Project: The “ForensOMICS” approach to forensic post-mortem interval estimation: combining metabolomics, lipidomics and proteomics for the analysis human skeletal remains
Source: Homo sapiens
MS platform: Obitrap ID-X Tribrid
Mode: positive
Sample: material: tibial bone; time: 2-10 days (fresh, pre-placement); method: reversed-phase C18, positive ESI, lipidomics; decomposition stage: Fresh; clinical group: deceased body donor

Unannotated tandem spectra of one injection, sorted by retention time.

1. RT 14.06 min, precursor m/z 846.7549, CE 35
# m/z,intensità
121.1015,20
198.8385,22
306.2345,22
547.4730,100
549.4883,65
573.4874,47
575.5046,87
633.6952,23
692.9693,24
833.2161,27

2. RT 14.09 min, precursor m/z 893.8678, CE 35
# m/z,intensità
177.1119,39
187.9445,36
347.7746,34
476.9673,36
558.3839,35
592.5750,51
593.5769,94
594.5801,100
613.3452,34
742.8804,47

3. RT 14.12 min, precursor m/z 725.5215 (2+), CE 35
# m/z,intensità
133.0859,25
173.4570,100
173.4665,38
678.6962,15
727.5257,16
727.6851,24
778.7538,17
954.4607,19
1087.0842,16
1238.4659,15

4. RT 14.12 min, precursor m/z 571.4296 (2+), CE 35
# m/z,intensità
133.0860,65
173.4603,100
177.1123,25
301.8284,10
371.2289,20
372.2316,13
373.2354,18
555.4403,19
573.3642,47
1096.1498,9

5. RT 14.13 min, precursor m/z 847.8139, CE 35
# m/z,intensità
244.8411,35
367.1085,35
547.4721,39
548.4757,52
550.4897,63
565.5574,86
574.4875,36
576.5068,54
591.5707,100
628.8729,35

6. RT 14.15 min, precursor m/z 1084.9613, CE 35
# m/z,intensità
147.1171,16
201.9209,17
206.8309,18
224.2708,16
369.3532,100
440.1794,21
554.5350,20
773.6041,21
785.7554,22
1051.5800,21

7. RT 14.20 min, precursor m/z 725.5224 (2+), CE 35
# m/z,intensità
133.0859,42
173.4566,100
173.4661,58
177.1125,23
199.1255,17
231.8567,11
248.7240,11
749.3312,11
934.4341,11
958.2311,11

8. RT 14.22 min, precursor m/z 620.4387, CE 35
# m/z,intensità
89.0597,54
95.0092,19
133.0860,59
177.1123,24
233.1903,33
277.2165,45
491.2862,29
512.2573,21
603.4108,53
620.4417,100

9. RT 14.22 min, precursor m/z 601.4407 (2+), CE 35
# m/z,intensità
133.0861,53
134.0891,17
147.3549,42
147.3647,33
147.3743,21
147.3940,15
173.4609,100
177.1126,15
416.2589,21
836.3176,15

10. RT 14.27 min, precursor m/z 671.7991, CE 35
# m/z,intensità
89.0597,100
94.1244,34
133.0860,82
442.0093,35
606.3430,35

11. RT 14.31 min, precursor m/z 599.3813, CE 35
# m/z,intensità
78.9531,15
89.0597,17
107.7021,13
147.3346,13
147.3448,22
147.3540,39
147.3645,33
147.3750,18
147.3832,14
173.4611,100

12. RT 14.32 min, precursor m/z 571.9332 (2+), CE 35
# m/z,intensità
133.0860,78
173.4567,100
173.4664,52
177.1123,46
221.1385,30
222.1404,19
371.2279,29
372.2327,34
373.2327,21
555.4336,24

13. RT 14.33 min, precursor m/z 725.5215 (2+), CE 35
# m/z,intensità
133.0860,63
173.4560,100
173.4658,93
177.1125,28
217.5269,17
282.3422,15
377.6519,15
466.6066,15
909.8711,16
1201.3593,18

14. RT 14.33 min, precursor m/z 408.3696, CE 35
# m/z,intensità
67.9439,35
69.9942,35
71.0856,61
89.0597,100
133.0857,43
149.0442,35
193.1221,34
195.1226,97
196.1266,60
253.7375,34

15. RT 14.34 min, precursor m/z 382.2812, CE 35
# m/z,intensità
78.0662,56
92.9945,53
93.0699,56
97.0648,54
115.0752,100
119.0409,44
171.1719,49
330.0686,59
334.7175,47

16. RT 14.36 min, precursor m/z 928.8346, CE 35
# m/z,intensità
99.9749,51
154.8372,64
168.0284,76
345.7195,84
360.0052,83
364.1450,83
414.1257,90
584.3759,92
682.9986,100

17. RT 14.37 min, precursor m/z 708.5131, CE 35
# m/z,intensità
89.0602,48
133.0867,77
280.8246,28
440.2103,37
496.2717,41
497.2777,62
608.3948,27
609.3976,56
627.4532,24
665.4654,100

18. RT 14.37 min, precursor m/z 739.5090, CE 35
# m/z,intensità
89.0597,77
106.1439,51
133.0858,90
186.0241,86
209.1855,73
214.8682,72
328.8984,80
370.0364,100
392.7818,75
431.4021,90

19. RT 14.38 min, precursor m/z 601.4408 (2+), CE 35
# m/z,intensità
133.0860,63
134.0891,11
172.7805,11
173.4553,46
173.4645,100
177.1124,25
369.4846,12
417.2598,31
583.9886,12
610.8292,15

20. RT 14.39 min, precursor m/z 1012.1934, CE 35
# m/z,intensità
102.1139,48
121.0753,60
133.0860,70
133.8928,56
137.9454,65
139.1633,60
208.0017,68
374.3804,97
478.1281,85
749.7268,100

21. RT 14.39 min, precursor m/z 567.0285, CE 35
# m/z,intensità
85.1012,76
89.0599,85
282.2796,90
310.3103,100
329.8209,62
427.8068,58
537.7317,55

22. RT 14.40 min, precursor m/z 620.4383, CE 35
# m/z,intensità
89.0595,76
121.0644,39
133.0859,62
165.0911,27
177.1122,32
227.2009,30
233.1893,42
277.2168,42
603.4119,65
620.4421,100

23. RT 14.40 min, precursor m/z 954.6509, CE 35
# m/z,intensità
121.1276,67
138.9636,67
139.0609,74
140.1261,70
176.1838,81
381.3055,87
567.0417,99
595.1151,85
733.6403,94
864.3729,100

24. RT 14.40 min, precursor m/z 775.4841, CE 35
# m/z,intensità
89.0596,70
111.0916,100
145.9850,58
154.8608,62
156.8314,61
162.1556,65
316.0514,76
324.1102,86
386.0661,69
710.8653,70

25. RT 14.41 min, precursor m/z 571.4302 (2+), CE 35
# m/z,intensità
133.0859,65
173.4545,35
173.4640,100
177.1124,18
221.1382,17
371.2286,29
372.2320,14
373.2342,17
555.4375,14
573.3661,47

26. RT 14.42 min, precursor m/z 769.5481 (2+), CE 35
# m/z,intensità
133.0859,57
173.4536,15
173.4629,100
177.1122,36
221.1386,13
322.3738,8
341.3426,13
570.5513,8
635.3941,8
769.5450,15

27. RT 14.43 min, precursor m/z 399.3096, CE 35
# m/z,intensità
80.9478,9
101.0595,9
111.0442,9
129.0549,13
130.9448,8
135.9065,8
287.8176,7
296.2953,24
347.1589,8
399.3093,100

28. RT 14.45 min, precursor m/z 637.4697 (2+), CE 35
# m/z,intensità
133.0858,14
173.4612,100
289.5346,8
299.0622,14
504.1055,9
599.8132,9
604.5326,9
639.5645,9
639.6652,25
828.7223,8

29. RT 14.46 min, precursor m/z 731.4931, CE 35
# m/z,intensità
89.0601,100
123.0098,46
133.0860,59
152.1516,46
165.0260,40
221.1395,49
277.1606,43
723.7713,57

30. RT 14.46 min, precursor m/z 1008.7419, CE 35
# m/z,intensità
115.0146,52
120.0092,61
179.7849,77
189.1926,78
403.7859,94
484.8364,100
526.1801,89

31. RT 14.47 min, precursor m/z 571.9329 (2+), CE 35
# m/z,intensità
133.0859,58
173.4601,100
177.1122,22
222.1426,9
371.2281,16
372.2310,10
373.2340,19
555.4369,11
671.0651,9
962.6025,9

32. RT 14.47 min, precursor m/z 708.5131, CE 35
# m/z,intensità
87.0445,49
89.0604,93
133.0865,56
440.2101,55
441.2133,40
496.2747,85
497.2742,58
553.3318,46
621.4558,38
665.4663,100

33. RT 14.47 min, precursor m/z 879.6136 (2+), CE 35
# m/z,intensità
173.4588,90
193.4390,11
307.9584,10
465.4892,11
489.2445,11
746.3484,10
881.6071,19
881.7564,100
954.7841,10
1514.9940,12

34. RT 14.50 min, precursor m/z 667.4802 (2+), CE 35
# m/z,intensità
133.0857,7
172.2355,7
173.4609,100
213.8627,8
259.1697,12
611.8447,9
642.7382,8
669.4205,14
669.6154,21
702.0827,9

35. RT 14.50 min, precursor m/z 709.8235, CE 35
# m/z,intensità
89.0603,20
383.1447,24
384.1475,16
439.2078,20
440.2112,33
495.2709,42
496.2744,75
552.3367,33
608.4004,52
664.4635,100

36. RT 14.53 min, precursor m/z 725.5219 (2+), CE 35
# m/z,intensità
133.0858,100
173.4545,31
173.4640,95
177.1122,46
221.1388,14
309.1915,14
717.5083,16
961.5918,12
1125.8358,13
1213.8683,12

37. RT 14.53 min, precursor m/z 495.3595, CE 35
# m/z,intensità
89.0596,100
89.9941,27
97.9299,34
133.0858,52
291.8745,36
346.1955,32

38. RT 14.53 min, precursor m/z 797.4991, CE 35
# m/z,intensità
91.9332,57
124.8652,61
133.0855,66
144.0379,77
167.8549,90
257.8217,83
447.3652,83
606.6201,100
640.7901,96

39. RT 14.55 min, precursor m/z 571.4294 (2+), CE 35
# m/z,intensità
133.0858,48
134.0895,9
173.4600,100
177.1123,22
178.1155,11
371.2284,13
373.2334,16
554.3514,10
555.4363,18
573.3633,38

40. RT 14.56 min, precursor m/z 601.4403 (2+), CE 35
# m/z,intensità
133.0857,50
173.4624,100
177.1117,13
305.5175,10
386.3365,12
395.0521,12
417.2585,12
545.3900,10
603.4130,13
840.6934,11

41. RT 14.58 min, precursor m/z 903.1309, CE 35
# m/z,intensità
95.0853,3
265.2535,3
339.2898,4
476.9982,3
579.3218,3
601.5163,4
602.5255,4
603.5349,100
604.5407,4
605.5449,3

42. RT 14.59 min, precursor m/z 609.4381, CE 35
# m/z,intensità
89.0598,83
133.0861,91
142.9549,83
261.2751,92
276.1926,78
372.2084,100
426.9267,78
445.4321,83
494.4265,88
497.9234,78

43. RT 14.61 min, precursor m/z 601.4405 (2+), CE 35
# m/z,intensità
133.0859,43
173.4538,18
173.4633,100
177.1122,15
313.3098,7
416.2571,8
417.2611,12
705.8337,8
1106.7058,8
1120.0675,7

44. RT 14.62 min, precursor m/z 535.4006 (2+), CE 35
# m/z,intensità
133.0860,15
173.4582,100
173.4676,18
177.1117,7
282.2790,19
356.5480,7
387.0275,7
537.3395,9
730.5593,8
964.0336,7

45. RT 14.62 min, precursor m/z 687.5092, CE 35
# m/z,intensità
89.0597,89
133.0861,100
244.8074,39
315.1911,35
681.7083,38

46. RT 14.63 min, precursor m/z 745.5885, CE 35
# m/z,intensità
89.0598,99
133.0859,100
236.1033,65
267.2300,65
280.0730,67
336.0401,64
364.8122,62
401.6938,62
403.8993,61
745.5889,88

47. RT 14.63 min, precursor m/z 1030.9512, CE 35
# m/z,intensità
119.8632,2
165.0909,11
208.1936,2
336.3264,9
396.0351,3
397.7408,3
472.2904,3
602.5876,100
1026.3732,2
1030.9531,8

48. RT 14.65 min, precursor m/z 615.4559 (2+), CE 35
# m/z,intensità
133.0860,10
173.4605,100
363.2611,8
397.3102,7
408.3653,7
617.4090,29
617.5845,18
719.1439,8
854.6335,7
1200.1744,8

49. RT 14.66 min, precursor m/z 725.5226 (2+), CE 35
# m/z,intensità
133.0862,17
173.4583,100
173.4676,16
203.4100,6
461.3003,6
665.7506,7
727.6887,13
852.0247,7
1009.5766,7
1088.4658,8

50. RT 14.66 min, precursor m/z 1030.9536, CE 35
# m/z,intensità
165.0913,21
207.9086,7
285.0491,7
289.2819,6
336.3253,8
377.0955,6
602.5882,35
603.5910,100
604.5943,64
843.9194,7

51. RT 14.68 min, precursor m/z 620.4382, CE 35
# m/z,intensità
89.0596,62
121.0649,22
133.0859,43
227.2009,33
233.1903,28
257.2794,19
277.2159,29
407.8190,20
603.4088,55
620.4428,100

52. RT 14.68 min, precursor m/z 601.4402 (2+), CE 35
# m/z,intensità
133.0858,21
173.4596,100
177.1127,12
184.1020,7
417.2617,12
463.0871,7
466.3399,7
577.0427,8
589.0645,8
1077.1509,7

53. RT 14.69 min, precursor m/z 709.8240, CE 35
# m/z,intensità
89.0603,22
383.1447,20
384.1486,20
439.2080,21
440.2114,39
495.2704,32
496.2747,72
552.3377,31
608.4005,50
664.4635,100

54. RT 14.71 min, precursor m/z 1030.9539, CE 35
# m/z,intensità
165.0909,17
336.3263,8
602.5875,100
1030.9528,13

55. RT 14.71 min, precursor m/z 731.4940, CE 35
# m/z,intensità
89.0600,100
103.0395,54
177.7842,56
404.0324,56
731.5029,94

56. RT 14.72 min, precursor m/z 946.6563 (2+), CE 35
# m/z,intensità
173.4600,100
177.1122,9
194.5564,7
208.4315,7
261.6408,7
416.4447,6
577.5199,8
601.5149,9
1277.7931,8
1769.7236,7

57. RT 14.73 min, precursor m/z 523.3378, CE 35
# m/z,intensità
73.0284,93
78.8914,74
107.1174,70
108.8640,76
133.0860,100
150.0612,89
209.1935,73
211.9589,85
385.8338,76
474.2673,78

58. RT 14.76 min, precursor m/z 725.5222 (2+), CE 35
# m/z,intensità
133.0859,100
173.4561,76
173.4655,69
177.1123,41
341.3404,18
385.3673,15
530.3944,13
717.0099,15
725.5220,30
1213.8696,16

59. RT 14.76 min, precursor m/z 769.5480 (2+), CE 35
# m/z,intensità
133.0860,100
147.3548,33
147.3663,23
147.3754,16
173.4597,93
177.1122,50
199.1249,26
221.1383,23
341.3428,16
769.5479,24

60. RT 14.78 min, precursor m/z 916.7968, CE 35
# m/z,intensità
134.9964,51
155.8554,61
201.7637,67
238.1180,65
601.5161,84
617.5120,91
676.8670,84
771.9003,100

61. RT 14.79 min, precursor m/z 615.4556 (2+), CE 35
# m/z,intensità
133.0859,18
162.0482,8
173.4614,100
198.4133,7
252.8828,7
398.0778,8
617.4090,17
617.5843,14
728.2729,9
803.8624,8

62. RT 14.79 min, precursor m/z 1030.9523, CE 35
# m/z,intensità
165.0911,41
167.0507,15
167.0585,17
378.1590,19
462.8141,18
602.5884,100
766.1483,16
805.4529,17
1030.9498,33

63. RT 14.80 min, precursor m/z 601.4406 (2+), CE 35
# m/z,intensità
133.0859,42
173.4554,65
173.4648,100
177.1118,12
177.4985,9
203.8260,9
417.2624,14
527.6464,12
575.5250,10
1151.1934,11

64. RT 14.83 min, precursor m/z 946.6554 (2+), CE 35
# m/z,intensità
173.4538,25
173.4636,100
174.1489,8
201.4885,7
280.4342,7
399.1168,7
430.2652,7
604.0483,9
720.4672,8
1886.2925,10

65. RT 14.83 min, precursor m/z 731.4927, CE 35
# m/z,intensità
89.0601,100
127.9884,49
133.0864,55
145.8873,50
190.0824,43
690.0692,53

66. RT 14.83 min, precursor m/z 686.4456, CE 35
# m/z,intensità
89.0596,22
91.8798,8
103.0388,13
121.1483,8
133.0858,25
383.7793,7
668.4359,11
686.4453,100

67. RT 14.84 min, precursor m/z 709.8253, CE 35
# m/z,intensità
89.0603,27
383.1449,25
384.1491,23
439.2075,22
440.2105,26
495.2705,52
496.2743,71
552.3360,37
608.3994,42
664.4633,100

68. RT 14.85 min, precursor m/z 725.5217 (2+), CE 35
# m/z,intensità
133.0859,61
173.4539,22
173.4633,100
177.1122,35
199.1253,22
221.1383,19
297.3155,11
341.3419,13
385.3685,13
648.5927,11

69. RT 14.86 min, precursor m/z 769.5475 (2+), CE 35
# m/z,intensità
133.0859,62
173.4565,100
173.4660,67
177.1123,28
221.1391,18
769.5505,17
787.7805,13
926.0121,14
1029.7412,13
1452.4879,13

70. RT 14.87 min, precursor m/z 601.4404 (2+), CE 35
# m/z,intensità
133.0859,52
134.0893,12
173.4588,100
177.1117,13
197.2685,13
301.6883,12
417.2606,20
428.0095,12
580.4562,12
744.5308,14

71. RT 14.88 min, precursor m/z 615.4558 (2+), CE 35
# m/z,intensità
133.0860,15
173.4592,100
173.4681,18
227.2285,9
287.4557,9
300.2868,9
617.4099,25
635.6529,10
880.3861,11
926.7480,10

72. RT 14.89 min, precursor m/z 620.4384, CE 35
# m/z,intensità
89.0596,65
133.0859,41
177.1121,35
227.2011,23
233.1904,37
277.2171,43
278.2914,20
491.2883,28
603.4099,52
620.4417,100

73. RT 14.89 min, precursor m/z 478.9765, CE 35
# m/z,intensità
80.9479,71
87.9312,54
89.0597,100
148.1781,58
175.8558,52
216.9227,82
224.8563,52
231.1485,51
259.1065,52
311.9792,67

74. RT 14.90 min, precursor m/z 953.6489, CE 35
# m/z,intensità
238.1637,54
270.7201,62
375.2124,63
460.7435,59
470.2080,60
603.5355,78
604.5432,100
651.9791,61
896.4951,54
933.6148,61

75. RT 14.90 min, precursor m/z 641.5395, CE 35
# m/z,intensità
89.0596,100
133.0859,56
624.5131,48

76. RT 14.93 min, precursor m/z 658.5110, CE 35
# m/z,intensità
89.2878,10
97.3023,13
173.4622,100
194.5787,11
273.2412,11
321.4623,13
379.1845,11

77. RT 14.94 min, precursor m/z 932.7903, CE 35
# m/z,intensità
260.7328,40
277.2171,57
326.0818,39
326.1299,40
414.2761,43
464.9345,37
465.2219,40
603.5348,68
615.4996,100
925.9632,41

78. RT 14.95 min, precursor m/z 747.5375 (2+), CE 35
# m/z,intensità
133.0859,100
173.4633,42
177.1122,55
221.1384,20
283.1755,15
341.3423,26
385.3685,15
548.3372,12
730.5387,29
739.0201,9

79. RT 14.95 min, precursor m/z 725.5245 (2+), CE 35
# m/z,intensità
133.0859,100
173.4578,48
173.4666,12
177.1122,53
199.1248,11
221.1384,24
341.3424,15
353.2176,12
717.5125,14
725.5209,13

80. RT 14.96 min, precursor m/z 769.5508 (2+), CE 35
# m/z,intensità
133.0859,100
147.3595,15
173.4612,37
177.1122,52
221.1385,27
309.1911,14
341.3424,22
353.2162,11
385.3689,15
769.5432,23
